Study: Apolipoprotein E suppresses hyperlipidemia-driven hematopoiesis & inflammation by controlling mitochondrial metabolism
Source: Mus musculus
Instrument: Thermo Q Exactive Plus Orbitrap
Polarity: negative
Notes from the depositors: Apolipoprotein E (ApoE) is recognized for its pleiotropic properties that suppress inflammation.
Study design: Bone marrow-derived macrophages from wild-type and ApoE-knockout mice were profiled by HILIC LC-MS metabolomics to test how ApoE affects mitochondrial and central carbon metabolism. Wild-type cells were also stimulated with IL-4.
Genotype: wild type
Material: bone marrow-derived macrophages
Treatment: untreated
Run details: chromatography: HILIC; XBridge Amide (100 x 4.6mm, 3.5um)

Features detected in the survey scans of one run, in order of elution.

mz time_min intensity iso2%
257.2126 3.73 5.6e6 -
341.1614 3.73 2.1e6 -
188.0390 3.73 1.3e6 -
139.0073 3.73 1.2e6 -
227.1656 3.76 1.7e7 -
229.1448 3.76 4.8e6 -
301.0520 3.76 4.1e6 33
130.0876 3.76 2.7e6 -
185.0823 3.76 1.7e6 -
223.7987 3.76 1.2e6 -
159.0665 3.79 1.9e7 -
243.1968 3.79 1.3e7 -
115.0766 3.79 1.1e7 -
145.0873 3.79 1.1e7 -
273.1710 3.79 1.0e7 -
273.0983 3.79 5.6e6 -
187.0979 3.79 5.6e6 5
265.0753 3.79 5.2e6 -
283.1919 3.79 3.4e6 -
171.0125 3.79 2.7e6 -
127.0767 3.79 1.2e6 -
213.1500 3.82 1.6e7 -
143.1080 3.82 5.4e6 -
215.1292 3.82 3.7e6 -
267.1605 3.82 3.3e6 -
174.0233 3.82 2.1e6 -
255.1606 3.82 2.0e6 -
173.1186 3.84 3.6e7 -
253.1450 3.84 2.0e7 -
215.1656 3.84 2.0e7 -
187.1343 3.84 1.4e7 -
201.1137 3.84 1.0e7 -
177.0925 3.84 9.7e6 -
199.1344 3.84 9.2e6 -
201.1500 3.84 9.0e6 -
129.0560 3.84 9.0e6 -
229.1812 3.84 7.6e6 -
227.1293 3.84 7.3e6 -
353.0498 3.84 6.8e6 -
333.0922 3.84 5.8e6 -
221.0821 3.84 5.1e6 -
500.2789 3.84 4.5e6 -
192.0492 3.84 2.9e6 -
528.2739 3.84 2.7e6 -
209.1551 3.84 2.5e6 -
285.2075 3.84 2.2e6 -
257.1763 3.84 2.1e6 -
163.0768 3.84 2.0e6 -
297.1477 3.84 1.8e6 -
245.1761 3.84 1.6e6 -
391.2863 3.84 1.5e6 -
287.2232 3.84 1.5e6 -
265.1484 3.84 1.5e6 -
259.1554 3.84 1.3e6 -
217.1449 3.84 1.3e6 -
193.0873 3.84 1.2e6 -
524.3000 3.84 1.2e6 54
231.1240 3.84 1.2e6 -
289.1216 3.84 1.2e6 -
271.1918 3.84 1.2e6 -
171.1031 3.87 1.4e7 -
185.1187 3.87 9.7e6 -
82.9546 3.87 7.0e6 -
211.0980 3.87 2.5e6 -
242.1766 3.87 2.2e6 -
129.0923 3.87 1.9e6 -
189.1136 3.87 1.7e6 -
231.1605 3.87 1.7e6 -
157.0509 3.87 1.7e6 -
243.1241 3.87 1.5e6 -
159.1029 3.90 6.4e6 -
84.9517 3.93 2.4e6 -
167.9321 3.98 1.5e6 -
217.0034 3.98 1.4e6 -
132.8681 3.98 1.2e6 -
61.9883 4.01 2.3e7 -
141.0172 4.01 8.1e6 -
89.0248 4.01 4.1e6 -
61.9883 4.04 3.6e7 -
119.0352 4.04 1.2e7 -
136.8918 4.04 2.0e6 -
89.0248 4.10 4.0e6 -
130.0875 4.10 2.6e6 -
116.0719 4.10 1.3e6 -
61.9883 4.15 1.4e8 -
243.8996 4.15 8.4e7 -
245.8951 4.15 3.3e7 -
60.0172 4.15 4.3e6 -
123.9022 4.15 3.2e6 -
82.9545 4.15 1.4e6 -
244.8974 4.18 3.5e7 3
247.8927 4.18 4.3e6 -
249.8922 4.18 1.2e6 -
209.9494 4.21 9.6e7 14
201.0773 4.21 1.9e6 -
61.9883 4.24 1.4e8 1
124.9842 4.24 2.3e6 -
240.9025 4.24 2.0e6 -
225.9270 4.24 1.2e6 -
162.9402 4.26 4.3e6 -
60.0172 4.26 4.2e6 -
61.9883 4.29 1.7e8 -
146.9662 4.29 9.4e6 -
198.9046 4.29 5.7e6 -
240.9252 4.29 1.4e6 -
121.0296 4.38 2.2e6 -
197.9067 4.38 2.0e6 -
61.9883 4.43 1.5e8 -
146.9662 4.43 9.2e6 -
61.9883 4.52 1.3e8 -
60.0172 4.55 4.1e6 -
161.9139 4.63 8.4e6 -
128.0355 4.69 1.3e6 -
62.0393 4.69 1.2e6 -
65.0145 4.80 2.1e6 -
123.9022 4.80 1.9e6 -
60.0171 4.83 4.5e6 -
121.0297 4.86 7.1e6 -
136.8919 4.86 6.9e6 -
135.8950 4.86 2.1e6 33
128.0355 4.86 1.2e6 -
134.8949 4.89 2.0e7 -
88.0408 4.89 1.2e6 -
115.0038 5.08 3.2e6 -
159.0665 5.20 3.9e6 -
168.0669 5.20 1.2e6 -
60.0171 5.23 4.5e6 -
80.9172 5.25 2.9e6 -
116.9287 5.25 1.2e6 -
179.0385 5.25 1.2e6 -
72.9933 5.25 1.2e6 -
265.0752 5.28 4.0e6 -
159.1029 5.28 3.2e6 -
78.9192 5.31 3.8e6 -
301.0521 5.31 2.0e6 -
157.0872 5.45 5.7e6 -
80.9172 5.45 4.9e6 -
129.0196 5.45 1.4e6 -
61.9883 5.54 3.2e6 -
130.0876 5.54 2.4e6 -
121.0297 5.68 1.4e7 -
183.1029 5.68 1.7e6 -
100.0040 5.71 1.3e6 -
80.9172 5.73 4.7e6 -
72.9933 5.76 1.4e6 -
145.0872 5.79 4.0e6 -
130.0876 5.79 2.4e6 -
101.0608 5.79 1.2e6 -
80.9172 5.82 4.2e6 -
145.0509 5.85 2.6e7 -
60.0171 5.85 4.6e6 -
173.1186 5.88 1.2e7 -
130.0876 5.94 2.3e6 -
146.0542 5.94 1.5e6 -
143.0716 5.97 4.0e6 -
291.1454 5.97 1.9e6 -
227.1292 5.99 4.0e6 -
241.1449 6.05 3.7e6 -
229.1448 6.08 3.8e6 -
161.0822 6.08 1.4e6 -
185.0823 6.11 2.2e6 -
227.0929 6.11 1.8e6 -
133.0509 6.17 3.2e6 -
189.1136 6.20 2.6e6 -
157.0509 6.25 4.4e6 -
87.0091 6.25 3.8e6 -
89.0248 6.28 4.3e6 -
187.0979 6.28 3.2e6 -
203.0929 6.28 2.5e6 -
131.0716 6.34 6.4e6 -
141.0172 6.45 2.0e7 -
156.9911 6.45 1.1e7 -
171.0667 6.45 5.8e6 -
117.0559 6.45 5.1e6 -
130.0876 6.45 2.3e6 -
217.0034 6.45 1.7e6 -
179.0385 6.45 1.4e6 -
208.9350 6.45 1.3e6 -
119.0172 6.45 1.2e6 -
277.0076 6.45 1.2e6 58
94.9810 6.48 1.6e6 -
122.9760 6.51 1.3e6 -
165.8376 6.54 2.5e6 -
119.0351 6.59 1.2e7 -
87.0091 6.59 4.7e6 -
129.0560 6.62 5.9e6 -
158.9393 6.62 1.2e6 -
166.0182 6.65 1.9e6 5
160.9358 6.65 1.9e6 -
89.0248 6.68 5.2e6 -
105.0173 6.68 4.8e6 -
163.8406 6.70 6.8e6 -
165.8376 6.70 6.4e6 -
104.0209 6.70 2.0e6 -
167.8346 6.70 2.0e6 -
138.9878 6.70 1.6e6 -
164.8394 6.76 6.9e6 -
162.8427 6.76 5.4e6 -
166.8357 6.76 3.0e6 -
121.0315 6.76 2.5e6 -
